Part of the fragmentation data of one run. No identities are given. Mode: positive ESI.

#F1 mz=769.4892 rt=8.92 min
STRONG:
769.4898	184.0549	517.2747	493.2736
WEAK:
518.2789	494.2769	309.2325	625.5191	766.6373	495.2845

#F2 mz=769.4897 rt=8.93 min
STRONG:
769.4886	184.0548	517.2750	493.2738
WEAK:
518.2771	494.2803	625.5233	185.0583	333.2342	309.2338

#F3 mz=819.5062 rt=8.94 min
STRONG:
819.5049	816.6019	817.6036	798.5914	517.2763	184.0544	799.5934	104.0801
WEAK:
132.0782	543.2947

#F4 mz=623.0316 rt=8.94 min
STRONG:
623.0314	540.0031	477.9855	558.0151	475.9900	455.9840	393.9638
WEAK:
415.9661	262.2401	413.9700

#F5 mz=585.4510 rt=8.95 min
STRONG:
355.1797	356.1837	309.2307	583.4034	161.1122	121.0749	241.1827	333.2332	259.1932	105.0426

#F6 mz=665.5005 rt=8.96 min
STRONG:
665.4989	147.9917	558.4844	540.4726	541.4763	559.4865	538.5172	129.9792
WEAK:
539.5198	560.4919

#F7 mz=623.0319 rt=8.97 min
STRONG:
623.0319	540.0043	477.9854	558.0143	475.9897	393.9632	455.9823	413.9720
WEAK:
262.2391	541.0056

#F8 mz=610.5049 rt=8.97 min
STRONG:
610.5043	295.1788	84.9997
WEAK:
151.1275	193.1412	95.0574	109.0749	296.1826	175.1292	357.1969

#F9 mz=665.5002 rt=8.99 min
STRONG:
665.5003	558.4849	147.9916	540.4731	559.4879	541.4763	129.9798	538.5172
WEAK:
560.4897	300.2785

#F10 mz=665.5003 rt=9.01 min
STRONG:
147.9918	558.4854	665.4996	540.4728	559.4885	541.4767	538.5190	129.9790
WEAK:
327.2207	542.4811

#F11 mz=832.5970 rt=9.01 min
STRONG:
832.5974	786.5565	746.5239	787.5582	747.5257	104.0801	184.0547	665.4922	664.4781	814.5887

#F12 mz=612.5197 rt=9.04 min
STRONG:
612.5190	297.1949	84.9997	610.5038
WEAK:
195.1561	177.1448	257.2328	298.1992	144.0795	239.2232

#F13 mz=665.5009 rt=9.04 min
STRONG:
665.4992	147.9919	558.4825	540.4732	559.4880	541.4776	538.5179	129.9793	327.2182
WEAK:
539.5202

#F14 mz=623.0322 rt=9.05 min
STRONG:
623.0320	540.0042	477.9847	558.0151	475.9897	455.9816	393.9641	413.9702	541.0079	331.9435

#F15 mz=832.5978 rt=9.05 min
STRONG:
832.5964	746.5219	786.5568	747.5263	132.0789	787.5575	104.0808	706.4924	665.4910	664.4779

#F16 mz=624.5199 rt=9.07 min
STRONG:
622.0289	624.5195	540.0043
WEAK:
477.9847	558.0146	475.9902	393.9644	455.9825	415.9647	541.0063

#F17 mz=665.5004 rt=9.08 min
STRONG:
665.4991	147.9913	540.4733	558.4846	541.4763	559.4883	129.9794	538.5181	327.2198	560.4941

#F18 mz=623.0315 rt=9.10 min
STRONG:
623.0319	540.0040	477.9858	558.0153	475.9900	455.9839	393.9628
WEAK:
415.9649	413.9716	541.0046

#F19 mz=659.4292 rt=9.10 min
STRONG:
355.1803	659.4390	657.4424	356.1837	325.2057	357.1929	656.5507	339.1831	538.5175
WEAK:
353.1667

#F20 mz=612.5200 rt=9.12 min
STRONG:
612.5192	297.1949	84.9995
WEAK:
195.1567	177.1447	298.1986	257.2339	144.0798	239.2227	610.5049

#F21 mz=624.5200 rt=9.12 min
STRONG:
622.0286	624.5201	540.0036
WEAK:
357.1949	477.9866	558.0159	475.9897	393.9629	455.9838	165.1438

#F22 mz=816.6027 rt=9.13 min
STRONG:
816.6020	798.5916	104.0807	799.5964	184.0553
WEAK:
132.0786	759.5358	745.4905	760.5356	814.5941

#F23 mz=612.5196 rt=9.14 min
STRONG:
612.5194	297.1950	84.9996
WEAK:
195.1569	177.1449	144.0798	298.1982	257.2338	239.2222	356.2711

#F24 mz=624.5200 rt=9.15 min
STRONG:
622.0286	624.5195	540.0040
WEAK:
357.1952	477.9858	558.0159	475.9904	207.1579	393.9630	455.9838

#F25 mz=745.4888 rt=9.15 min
STRONG:
745.4885	184.0548	493.2746	428.3690
WEAK:
494.2785	429.3702	495.2816	185.0577	309.2330	469.2719

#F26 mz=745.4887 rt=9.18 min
STRONG:
745.4898	184.0548	428.3689	493.2726	429.3721
WEAK:
494.2785	185.0573	104.0810	85.0006	714.5590

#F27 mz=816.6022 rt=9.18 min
STRONG:
816.6017	798.5904	104.0801	499.3369	759.5323	814.5886	799.5994	184.0550
WEAK:
760.5349	132.0786

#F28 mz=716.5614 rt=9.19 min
STRONG:
184.0546	403.1076
WEAK:
325.2627	335.1761	713.4849	716.5542	185.0599	714.4844	577.5511	404.1078

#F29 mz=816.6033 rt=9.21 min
STRONG:
816.6021	798.5949	814.5873	759.5326	104.0807	184.0547	799.5938	760.5365	499.3352	132.0781

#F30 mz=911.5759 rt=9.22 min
STRONG:
911.5754
WEAK:
745.4910	659.3588	104.0802	184.0545	746.4906	132.0790	909.5414	655.3354	892.6179

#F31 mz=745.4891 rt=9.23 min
STRONG:
745.4886	184.0546	497.3058
WEAK:
428.3694	489.2424	498.3097	429.3725	313.2639	490.2475	84.9996

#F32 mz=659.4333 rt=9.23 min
STRONG:
355.1796	659.4356	641.4385	656.5471	356.1833	518.4902	657.4589	642.4417	657.5476	500.4787

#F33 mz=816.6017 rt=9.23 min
STRONG:
816.6030	814.5862	798.5914	745.4892	104.0804	759.5337	799.5949	746.4913	184.0549
WEAK:
132.0785

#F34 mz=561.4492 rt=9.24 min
STRONG:
313.2635	231.1589	213.1478	133.0784	314.2664	147.0956	305.2014	501.3529
WEAK:
171.0983	219.0835

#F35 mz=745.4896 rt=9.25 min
STRONG:
745.4887	184.0546	497.3054	428.3683
WEAK:
489.2422	498.3082	429.3691	313.2658	490.2478	239.2215

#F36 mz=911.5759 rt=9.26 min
STRONG:
911.5751
WEAK:
659.3635	655.3297	660.3631	745.4883	313.2644	749.5185	656.3342	314.2690

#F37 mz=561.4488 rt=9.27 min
STRONG:
313.2629	309.2321	501.3518
WEAK:
314.2671	559.4316	231.1606	213.1475	133.0783	559.3947	219.0838

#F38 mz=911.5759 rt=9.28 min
STRONG:
911.5755
WEAK:
659.3630	655.3301	660.3652	749.5187	656.3365	313.2639	314.2655	750.5214	661.3660

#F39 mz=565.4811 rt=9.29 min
STRONG:
313.2632	314.2665	309.2320
WEAK:
217.1794	547.4694	310.3019	257.2347	563.4265	310.2357	282.2670

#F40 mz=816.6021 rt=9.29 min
STRONG:
816.6016	814.5870	759.5330	798.5933	104.0806	760.5326	799.5919	635.5356	132.0779	184.0540

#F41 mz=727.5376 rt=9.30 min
STRONG:
313.2632	314.2673	276.2555	309.2319	547.4680	184.0546
WEAK:
725.5021	321.3067	109.0747	325.2628

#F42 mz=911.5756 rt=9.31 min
STRONG:
911.5760
WEAK:
659.3621	415.1708	104.0801	527.3021	471.2353	655.3293	343.1817	518.3406	660.3693

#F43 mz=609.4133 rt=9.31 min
STRONG:
297.1949	609.4128	84.9994	195.1567	177.1442	144.0800	239.2228	257.2343	298.1995
WEAK:
356.2699

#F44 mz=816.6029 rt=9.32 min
STRONG:
816.6011	814.5870	759.5367	798.5899	104.0802	760.5356	799.5953	184.0540	635.5408	146.9597

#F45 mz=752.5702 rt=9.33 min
STRONG:
280.2520	257.2137	554.4918	274.2401	555.4946	275.2246	572.5022	376.3136	394.3243	179.1604

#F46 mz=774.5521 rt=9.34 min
STRONG:
774.5521	184.0552
WEAK:
771.5061	346.2623	612.4976	772.5114	772.6243	185.0573	613.4979	494.3078

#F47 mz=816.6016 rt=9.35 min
STRONG:
816.6009	814.5870	759.5349	798.5911	104.0807	799.5948	760.5358	132.0791	184.0546
WEAK:
635.5419

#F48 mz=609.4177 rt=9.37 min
STRONG:
297.1944	339.1842	84.9997	609.4198	195.1572	177.1447	340.1874	257.2350	607.4084	144.0798

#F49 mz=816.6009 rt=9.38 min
STRONG:
816.6001	814.5861	759.5322	798.5901	104.0805	132.0788	184.0545	760.5375	799.5961
WEAK:
146.9595

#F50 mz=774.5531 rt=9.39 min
STRONG:
774.5523	184.0548
WEAK:
772.6193	500.4809	772.5098	612.4945	771.5139	518.4891	771.6273	185.0597

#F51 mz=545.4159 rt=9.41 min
STRONG:
545.4156	543.4006	483.3393
WEAK:
201.0716	484.3416	403.3091	455.3456	429.3309	107.0589	387.2429

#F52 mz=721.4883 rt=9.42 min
STRONG:
721.4893	469.2719	184.0549
WEAK:
493.2746	577.5554	470.2789	719.4879	285.2294	494.2803	578.5605

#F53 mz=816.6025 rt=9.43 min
STRONG:
816.6026	814.5848	759.5322	184.0549	104.0805	798.5906	760.5385	146.9600	132.0792	497.3922

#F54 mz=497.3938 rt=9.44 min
STRONG:
497.3929
WEAK:
365.1577	123.0187	238.2388	253.0322	99.0164	242.1798	307.0937	437.2516	109.0751

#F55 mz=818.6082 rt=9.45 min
STRONG:
816.6009	759.5307	184.0545	818.6077	815.5848	798.5914	104.0803	760.5379	635.5392	146.9592

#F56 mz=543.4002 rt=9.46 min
STRONG:
543.4006	499.2716	500.2714	541.3861
WEAK:
443.3413	483.3409	201.0702	501.2812	405.2917	540.5410

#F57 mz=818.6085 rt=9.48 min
STRONG:
816.6011	184.0547	818.6072	759.5332	798.5952	760.5369	815.5850	104.0805	635.5354	799.5948

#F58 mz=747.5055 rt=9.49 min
STRONG:
747.5048	184.0549	495.2889
WEAK:
493.2735	496.2925	428.3696	744.5862	494.2753	429.3735	311.2499

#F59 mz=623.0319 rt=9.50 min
STRONG:
623.0318	540.0048	477.9861	558.0156	475.9906	393.9640	455.9827	357.1943	413.9709	415.9666

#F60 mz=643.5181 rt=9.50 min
STRONG:
500.4788	518.4910	262.2397	501.4830	519.4934	280.2515	520.5027	502.4930	641.4631	263.2444

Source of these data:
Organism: Sarcophyton glaucum
Instrument: maXis
Run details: method: C18 reverse phase, ESI positive, maXis; material: soft coral, dried; extract: dichloromethane-methanol (1:1); setting: marine, 5-30 m depth
Title: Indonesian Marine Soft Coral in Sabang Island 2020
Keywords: Diterpenoid, Cembrane, Sabang Island
